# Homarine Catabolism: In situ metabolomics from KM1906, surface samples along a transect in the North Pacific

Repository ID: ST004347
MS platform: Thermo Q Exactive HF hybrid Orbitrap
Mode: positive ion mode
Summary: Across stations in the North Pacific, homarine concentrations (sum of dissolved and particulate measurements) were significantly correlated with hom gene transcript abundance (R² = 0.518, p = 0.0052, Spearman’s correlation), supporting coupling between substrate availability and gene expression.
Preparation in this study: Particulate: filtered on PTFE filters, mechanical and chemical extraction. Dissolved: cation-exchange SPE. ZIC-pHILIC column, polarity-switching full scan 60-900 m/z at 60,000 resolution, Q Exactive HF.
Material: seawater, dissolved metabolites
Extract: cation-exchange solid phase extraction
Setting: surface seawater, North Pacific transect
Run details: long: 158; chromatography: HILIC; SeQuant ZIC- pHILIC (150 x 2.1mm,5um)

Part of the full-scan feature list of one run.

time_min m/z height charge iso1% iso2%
1.70 168.110 2.9e4 - - -
1.70 246.207 2.4e4 - - -
1.70 225.135 2.3e4 - - -
1.72 186.149 6.0e4 - - -
1.72 145.123 5.9e4 - - -
1.72 174.113 5.5e4 - - -
1.72 91.042 5.2e4 - - -
1.72 170.154 5.1e4 - - -
1.72 268.212 4.8e4 - - -
1.72 129.091 3.2e4 - - -
1.72 227.128 3.1e4 - - -
1.72 151.097 2.9e4 - - -
1.72 353.937 2.8e4 - - -
1.72 362.170 2.8e4 - - -
1.73 157.086 5.0e4 - - -
1.73 232.155 4.7e4 - - -
1.73 236.186 4.6e4 - - -
1.73 195.123 4.4e4 - - -
1.73 127.112 3.9e4 - - -
1.73 135.081 3.9e4 - - -
1.73 187.097 3.8e4 - - -
1.73 226.144 3.7e4 - - -
1.73 228.160 3.6e4 - - -
1.73 218.175 3.5e4 - - -
1.73 214.144 3.1e4 - - -
1.73 179.143 3.0e4 - - -
1.73 213.113 3.0e4 - - -
1.73 75.094 3.0e4 - - -
1.73 302.233 2.9e4 - - -
1.73 229.144 2.6e4 - - -
1.73 188.165 2.1e4 - - -
1.75 164.107 6.6e4 - - -
1.75 178.123 5.9e4 - - -
1.75 145.134 4.8e4 - - -
1.75 188.107 3.7e4 - - -
1.75 204.123 3.4e4 - - -
1.75 204.160 3.0e4 - - -
1.75 137.108 2.7e4 - - -
1.75 290.196 2.6e4 - - -
1.75 174.149 2.6e4 - - -
